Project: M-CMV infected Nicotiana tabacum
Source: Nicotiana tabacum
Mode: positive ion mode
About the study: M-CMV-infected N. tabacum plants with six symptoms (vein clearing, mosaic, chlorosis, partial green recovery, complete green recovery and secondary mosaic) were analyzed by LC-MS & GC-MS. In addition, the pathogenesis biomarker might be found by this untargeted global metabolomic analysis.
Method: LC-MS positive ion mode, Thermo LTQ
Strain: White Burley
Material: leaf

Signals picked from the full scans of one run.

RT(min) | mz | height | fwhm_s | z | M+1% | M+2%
3.56 | 666.1 | 2.2e4 | 3 | - | - | -
3.56 | 517.5 | 2.2e4 | 2 | - | - | -
3.56 | 652.5 | 1.7e4 | 2 | - | - | -
3.56 | 468.2 | 1.7e4 | 4 | - | - | -
3.56 | 290.1 | 1.7e4 | 2 | - | - | -
3.56 | 434.8 | 1.5e4 | 3 | - | - | -
3.56 | 506.6 | 1.2e4 | 8 | - | - | -
3.56 | 111.0 | 1.2e4 | 9 | - | - | -
3.57 | 518.3 | 4.9e4 | 4 | - | - | -
3.57 | 604.5 | 1.3e4 | 4 | - | - | -
3.57 | 178.2 | 6.0e4 | 2 | - | - | -
3.57 | 839.2 | 3.5e4 | 2 | 1 | 45 | -
3.57 | 841.4 | 3.5e4 | 2 | 1 | 48 | -
3.57 | 355.3 | 3.0e4 | 2 | - | - | -
3.57 | 294.2 | 2.6e4 | 4 | - | - | -
3.57 | 345.3 | 2.2e4 | 3 | - | - | -
3.57 | 523.4 | 2.1e4 | 4 | 1 | 46 | -
3.57 | 510.4 | 1.8e4 | 2 | - | - | -
3.57 | 248.2 | 1.7e4 | 2 | - | - | -
3.57 | 350.1 | 1.6e4 | 3 | - | - | -
3.57 | 292.3 | 1.6e4 | 4 | - | - | -
3.57 | 333.3 | 1.4e4 | 2 | - | - | -
3.58 | 344.3 | 4.2e4 | 2 | - | - | -
3.58 | 313.2 | 1.9e4 | 4 | - | - | -
3.58 | 480.2 | 1.6e4 | 4 | - | - | -
3.58 | 346.3 | 1.4e4 | 2 | - | - | -
3.58 | 495.3 | 1.3e4 | 4 | - | - | -
3.59 | 166.1 | 6.3e4 | 2 | - | - | -
3.59 | 447.0 | 4.3e4 | 3 | - | - | -
3.59 | 580.1 | 3.3e4 | 4 | - | - | -
3.59 | 448.2 | 3.1e4 | 3 | - | - | -
3.59 | 600.3 | 1.6e4 | 3 | - | - | -
3.59 | 602.2 | 1.4e4 | 2 | - | - | -
3.59 | 311.2 | 1.4e4 | 6 | - | - | -
3.59 | 268.2 | 1.3e4 | 4 | - | - | -
3.59 | 612.0 | 6.8e4 | 2 | 1 | 42 | 26
3.59 | 610.9 | 6.8e4 | 1 | - | - | -
3.59 | 380.2 | 6.1e4 | 4 | - | - | -
3.59 | 595.2 | 5.3e4 | 3 | - | - | -
3.59 | 610.1 | 5.0e4 | 3 | - | - | -
3.59 | 235.0 | 3.3e4 | 4 | - | - | -
3.59 | 221.1 | 2.4e4 | 2 | - | - | -
3.59 | 581.1 | 2.3e4 | 3 | 1 | 47 | -
3.59 | 481.7 | 2.3e4 | 3 | - | - | -
3.59 | 712.5 | 2.3e4 | 3 | - | - | -
3.59 | 617.3 | 2.2e4 | 3 | 1 | 52 | 27
3.59 | 327.3 | 2.2e4 | 2 | - | - | -
3.59 | 240.1 | 2.1e4 | 4 | - | - | -
3.59 | 411.1 | 2.0e4 | 5 | - | - | -
3.59 | 412.2 | 2.0e4 | 2 | - | - | -
3.59 | 601.3 | 2.0e4 | 2 | - | - | -
3.59 | 592.4 | 1.9e4 | 4 | - | - | -
3.59 | 418.3 | 1.7e4 | 3 | - | - | -
3.59 | 395.4 | 1.6e4 | 1 | - | - | -
3.59 | 419.3 | 1.4e4 | 4 | - | - | -
3.59 | 443.1 | 1.4e4 | 8 | - | - | -
3.59 | 541.7 | 1.3e4 | 1 | - | - | -
3.59 | 423.5 | 1.3e4 | 3 | - | - | -
3.59 | 653.1 | 1.2e4 | 2 | - | - | -
3.60 | 594.1 | 6.9e4 | 2 | - | - | -
3.60 | 233.0 | 6.6e4 | 2 | - | - | -
3.60 | 449.0 | 5.6e4 | 3 | 1 | 32 | 24
3.60 | 415.3 | 5.4e4 | 2 | - | - | -
3.60 | 316.2 | 4.8e4 | 2 | 1 | 22 | -
3.60 | 220.2 | 4.4e4 | 3 | - | - | -
3.60 | 228.0 | 4.2e4 | 2 | - | - | -
3.60 | 165.1 | 4.1e4 | 8 | - | - | -
3.60 | 359.5 | 3.9e4 | 2 | - | - | -
3.60 | 579.2 | 3.1e4 | 4 | - | - | -
3.60 | 598.1 | 2.9e4 | 3 | - | - | -
3.60 | 381.3 | 2.8e4 | 3 | - | - | -
3.60 | 616.2 | 2.5e4 | 4 | - | - | -
3.60 | 373.1 | 2.1e4 | 3 | - | - | -
3.60 | 269.3 | 2.1e4 | 4 | - | - | -
3.60 | 599.1 | 2.0e4 | 1 | - | - | -
3.60 | 477.0 | 1.8e4 | 3 | - | - | -
3.60 | 486.2 | 1.7e4 | 2 | - | - | -
3.60 | 553.4 | 1.6e4 | 2 | - | - | -
3.60 | 460.3 | 1.6e4 | 4 | - | - | -
3.60 | 409.0 | 1.6e4 | 3 | - | - | -
3.60 | 855.3 | 1.5e4 | 2 | - | - | -
3.60 | 563.5 | 1.5e4 | 4 | - | - | -
3.60 | 320.3 | 1.4e4 | 6 | - | - | -
3.60 | 433.2 | 1.3e4 | 3 | - | - | -
3.60 | 762.4 | 1.3e4 | 2 | - | - | -
3.60 | 453.1 | 1.3e4 | 4 | - | - | -
3.60 | 511.7 | 1.3e4 | 2 | - | - | -
3.60 | 513.2 | 1.2e4 | 1 | - | - | -
3.60 | 583.6 | 1.2e4 | 3 | - | - | -
3.61 | 596.2 | 5.6e4 | 2 | 1 | 61 | -
3.61 | 375.4 | 5.3e4 | 1 | - | - | -
3.61 | 413.3 | 3.8e4 | 2 | - | - | -
3.61 | 363.1 | 3.7e4 | 3 | - | - | -
3.61 | 254.0 | 3.6e4 | 2 | - | - | -
3.61 | 227.3 | 3.3e4 | 3 | - | - | -
3.61 | 417.3 | 3.1e4 | 2 | - | - | -
3.61 | 407.7 | 3.1e4 | 3 | - | - | -
3.61 | 226.2 | 3.0e4 | 4 | - | - | -
3.61 | 82.3 | 2.9e4 | 3 | - | - | -
3.61 | 332.4 | 2.4e4 | 2 | - | - | -
3.61 | 675.6 | 2.3e4 | 3 | - | - | -
3.61 | 341.4 | 2.0e4 | 4 | - | - | -
3.61 | 298.1 | 1.9e4 | 5 | - | - | -
3.61 | 623.5 | 1.9e4 | 3 | - | - | -
3.61 | 593.0 | 1.9e4 | 4 | - | - | -
3.61 | 358.4 | 1.8e4 | 3 | - | - | -
3.61 | 498.3 | 1.8e4 | 3 | - | - | -
3.61 | 154.1 | 1.7e4 | 3 | - | - | -
3.61 | 340.3 | 1.7e4 | 4 | - | - | -
3.61 | 475.0 | 1.5e4 | 4 | - | - | -
3.61 | 469.1 | 1.4e4 | 3 | - | - | -
3.61 | 456.3 | 1.3e4 | 3 | - | - | -
3.61 | 497.4 | 1.2e4 | 3 | - | - | -
3.61 | 484.9 | 1.2e4 | 2 | - | - | -
3.61 | 565.4 | 1.2e4 | 4 | - | - | -
3.61 | 621.0 | 1.2e4 | 2 | - | - | -
3.61 | 398.0 | 1.1e4 | 2 | - | - | -
3.61 | 331.2 | 4.7e4 | 2 | - | - | -
3.61 | 445.1 | 4.4e4 | 3 | - | - | -
3.61 | 517.3 | 3.9e4 | 2 | - | - | -
3.61 | 374.3 | 2.9e4 | 3 | - | - | -
3.61 | 330.1 | 2.8e4 | 4 | - | - | -
3.61 | 337.3 | 2.5e4 | 2 | - | - | -
3.61 | 414.4 | 2.5e4 | 3 | - | - | -
3.61 | 405.2 | 2.1e4 | 5 | - | - | -
3.61 | 420.4 | 2.0e4 | 2 | 1 | 37 | -
3.61 | 462.4 | 1.9e4 | 2 | - | - | -
3.61 | 564.3 | 1.6e4 | 4 | - | - | -
3.61 | 232.2 | 1.5e4 | 4 | - | - | -
3.61 | 608.2 | 1.4e4 | 2 | - | - | -
3.61 | 431.5 | 1.4e4 | 5 | - | - | -
3.61 | 464.5 | 1.2e4 | 2 | - | - | -
3.61 | 338.4 | 1.2e4 | 3 | - | - | -
3.62 | 845.5 | 2.2e4 | 2 | - | - | -
3.62 | 364.3 | 1.5e4 | 9 | - | - | -
3.63 | 134.2 | 6.3e4 | 4 | - | - | -
3.63 | 357.2 | 4.2e4 | 2 | - | - | -
3.63 | 285.2 | 3.0e4 | 2 | - | - | -
3.63 | 140.1 | 2.4e4 | 2 | - | - | -
3.63 | 312.2 | 2.0e4 | 2 | - | - | -
3.63 | 329.1 | 1.8e4 | 6 | - | - | -
3.63 | 474.1 | 1.3e4 | 3 | - | - | -
3.63 | 700.3 | 5.8e4 | 2 | 1 | 57 | -
3.63 | 863.6 | 4.5e4 | 1 | 1 | 50 | -
3.63 | 722.5 | 2.0e4 | 2 | 1 | 54 | -
3.64 | 137.1 | 2.1e4 | 9 | - | - | -
3.64 | 297.0 | 2.0e4 | 7 | - | - | -
3.64 | 231.2 | 1.3e4 | 8 | - | - | -
3.64 | 156.2 | 1.2e4 | 2 | - | - | -
3.65 | 225.1 | 5.6e4 | 2 | - | - | -
3.65 | 84.0 | 4.4e4 | 60 | - | - | -
3.65 | 90.1 | 3.9e4 | 72 | - | - | -
3.65 | 92.0 | 1.9e4 | 2 | - | - | -
3.65 | 257.2 | 1.6e4 | 16 | - | - | -
3.65 | 115.1 | 1.9e4 | 9 | - | - | -
3.65 | 714.6 | 1.3e4 | 3 | - | - | -
3.65 | 525.7 | 1.2e4 | 4 | - | - | -
3.66 | 327.2 | 2.5e4 | 3 | - | - | -
3.66 | 343.3 | 2.4e4 | 2 | - | - | -
3.66 | 233.3 | 2.4e4 | 3 | - | - | -
3.66 | 300.3 | 1.8e4 | 3 | - | - | -
3.67 | 750.2 | 3.3e4 | 2 | 1 | 42 | -
3.67 | 299.3 | 2.1e4 | 3 | - | - | -
3.67 | 526.4 | 1.3e4 | 4 | 1 | 55 | -
3.67 | 756.5 | 1.3e4 | 2 | - | - | -
3.67 | 91.0 | 5.4e4 | 23 | - | - | -
3.67 | 174.1 | 4.1e4 | 3 | - | - | -
3.67 | 147.1 | 2.4e4 | 36 | - | - | -
3.67 | 755.6 | 1.5e4 | 2 | - | - | -
3.67 | 355.4 | 1.4e4 | 5 | - | - | -
3.67 | 175.1 | 1.4e4 | 18 | - | - | -
3.68 | 124.0 | 5.1e4 | 37 | - | - | -
3.68 | 519.1 | 3.2e4 | 2 | 1 | 41 | 19
3.68 | 208.1 | 2.9e4 | 2 | - | - | -
3.68 | 85.1 | 2.8e4 | 72 | - | - | -
3.68 | 406.1 | 2.7e4 | 2 | 1 | 41 | -
3.68 | 536.3 | 1.8e4 | 4 | - | - | -
3.69 | 246.1 | 2.1e4 | 4 | - | - | -
3.69 | 411.3 | 2.0e4 | 3 | - | - | -
3.69 | 840.8 | 2.0e4 | 2 | 1 | 35 | -
3.69 | 388.3 | 1.7e4 | 4 | - | - | -
3.69 | 334.1 | 1.5e4 | 3 | - | - | -
3.69 | 440.5 | 1.4e4 | 4 | - | - | -
3.70 | 379.3 | 5.1e4 | 2 | - | - | -
3.70 | 378.2 | 4.4e4 | 2 | - | - | -
3.70 | 162.2 | 3.3e4 | 8 | - | - | -
3.70 | 840.1 | 3.0e4 | 4 | - | - | -
3.70 | 845.4 | 2.4e4 | 3 | 1 | 38 | -
3.70 | 230.1 | 2.2e4 | 3 | - | - | -
3.70 | 325.3 | 1.9e4 | 3 | - | - | -
3.70 | 377.1 | 1.8e4 | 3 | - | - | -
3.70 | 434.2 | 1.8e4 | 4 | - | - | -
3.70 | 439.3 | 1.2e4 | 4 | - | - | -
3.70 | 162.0 | 4.3e4 | 5 | - | - | -
3.70 | 306.3 | 3.5e4 | 2 | - | - | -
3.70 | 686.2 | 1.6e4 | 3 | 1 | 57 | -
3.70 | 354.2 | 1.6e4 | 2 | - | - | -
3.70 | 459.4 | 1.4e4 | 5 | - | - | -
3.70 | 408.3 | 1.4e4 | 6 | - | - | -
3.70 | 382.0 | 1.3e4 | 4 | - | - | -
